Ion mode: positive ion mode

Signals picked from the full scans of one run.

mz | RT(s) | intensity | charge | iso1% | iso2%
100.510 | 356 | 1.5e1 | - | - | -
145.937 | 357 | 1.3e1 | - | - | -
126.962 | 357 | 1.1e1 | - | - | -
113.014 | 357 | 6.1e0 | - | - | -
100.015 | 358 | 9.1e0 | - | - | -
130.009 | 358 | 7.1e0 | - | - | -
112.963 | 358 | 1.2e1 | - | - | -
211.136 | 359 | 2.2e1 | - | - | -
102.015 | 359 | 9.1e0 | - | - | -
143.040 | 359 | 3.3e0 | - | - | -
158.003 | 360 | 3.0e1 | - | - | -
258.893 | 360 | 7.1e0 | - | - | -
145.934 | 361 | 1.1e1 | - | - | -
115.965 | 362 | 1.5e1 | - | - | -
117.965 | 362 | 5.1e0 | - | - | -
141.961 | 363 | 4.1e1 | - | - | -
112.958 | 363 | 1.3e1 | - | - | -
184.990 | 363 | 9.1e0 | - | - | -
659.199 | 363 | 3.4e1 | - | - | -
112.968 | 363 | 9.6e0 | - | - | -
126.961 | 363 | 9.1e0 | - | - | -
112.521 | 363 | 5.1e0 | - | - | -
497.150 | 364 | 4.1e0 | - | - | -
159.965 | 365 | 1.6e1 | - | - | -
671.210 | 367 | 1.7e1 | - | - | -
187.958 | 367 | 7.1e0 | - | - | -
158.008 | 370 | 2.1e1 | - | - | -
143.960 | 370 | 1.5e1 | - | - | -
112.518 | 371 | 7.3e0 | - | - | -
112.015 | 371 | 2.7e1 | - | - | -
111.520 | 371 | 8.4e0 | - | - | -
141.960 | 372 | 4.0e1 | - | - | -
110.015 | 372 | 1.8e1 | - | - | -
110.019 | 373 | 2.2e1 | - | - | -
557.174 | 373 | 2.8e1 | 1 | 29 | -
114.980 | 374 | 6.8e0 | - | - | -
102.012 | 376 | 8.1e0 | - | - | -
303.894 | 377 | 5.1e0 | - | - | -
111.984 | 378 | 2.2e1 | - | - | -
154.975 | 378 | 8.9e0 | - | - | -
117.960 | 378 | 8.3e0 | - | - | -
169.981 | 379 | 1.6e1 | - | - | -
130.015 | 379 | 1.3e1 | - | - | -
115.967 | 380 | 1.9e1 | - | - | -
100.511 | 380 | 1.5e1 | - | - | -
111.521 | 380 | 9.1e0 | - | - | -
669.184 | 380 | 3.1e1 | - | - | -
171.992 | 380 | 1.5e1 | - | - | -
102.020 | 380 | 1.5e1 | - | - | -
117.936 | 381 | 1.4e1 | - | - | -
130.009 | 381 | 1.0e1 | - | - | -
442.272 | 382 | 2.1e1 | - | - | -
479.157 | 382 | 1.0e1 | - | - | -
143.037 | 382 | 7.1e0 | - | - | -
802.238 | 383 | 2.6e1 | - | - | -
182.981 | 383 | 1.5e1 | - | - | -
159.968 | 383 | 1.4e1 | - | - | -
149.952 | 383 | 7.1e0 | - | - | -
583.150 | 383 | 5.1e0 | - | - | -
656.128 | 383 | 4.1e0 | - | - | -
141.964 | 384 | 3.8e1 | - | - | -
874.214 | 384 | 2.1e1 | - | - | -
112.968 | 385 | 1.9e1 | - | - | -
116.976 | 385 | 4.1e0 | - | - | -
153.016 | 385 | 5.1e0 | - | - | -
147.967 | 385 | 5.1e0 | - | - | -
113.017 | 385 | 5.1e0 | - | - | -
127.962 | 386 | 7.1e0 | - | - | -
102.506 | 386 | 3.0e0 | - | - | -
115.967 | 386 | 2.1e1 | - | - | -
143.962 | 387 | 1.1e1 | - | - | -
176.980 | 387 | 7.1e0 | - | - | -
155.988 | 387 | 5.1e0 | - | - | -
241.895 | 388 | 1.4e1 | - | - | -
159.966 | 389 | 1.8e1 | - | - | -
110.021 | 389 | 1.7e1 | - | - | -
140.996 | 390 | 9.0e0 | - | - | -
187.954 | 390 | 4.5e0 | - | - | -
112.959 | 390 | 1.2e1 | - | - | -
124.959 | 390 | 6.1e0 | - | - | -
102.016 | 391 | 8.5e0 | - | - | -
142.971 | 391 | 6.1e0 | - | - | -
139.027 | 391 | 4.1e0 | - | - | -
847.231 | 391 | 3.5e0 | - | - | -
184.987 | 391 | 7.3e0 | - | - | -
141.960 | 392 | 3.8e1 | - | - | -
159.968 | 392 | 1.4e1 | - | - | -
126.956 | 392 | 4.6e0 | - | - | -
138.984 | 392 | 4.1e0 | - | - | -
241.886 | 392 | 1.1e1 | - | - | -
143.958 | 392 | 1.1e1 | - | - | -
102.510 | 392 | 4.1e0 | - | - | -
169.978 | 393 | 1.7e1 | - | - | -
113.018 | 394 | 7.1e0 | - | - | -
153.136 | 394 | 5.1e0 | - | - | -
391.300 | 394 | 5.1e0 | - | - | -
101.504 | 394 | 3.0e0 | - | - | -
141.963 | 395 | 3.7e1 | - | - | -
158.007 | 395 | 2.0e1 | - | - | -
112.963 | 395 | 1.9e1 | - | - | -
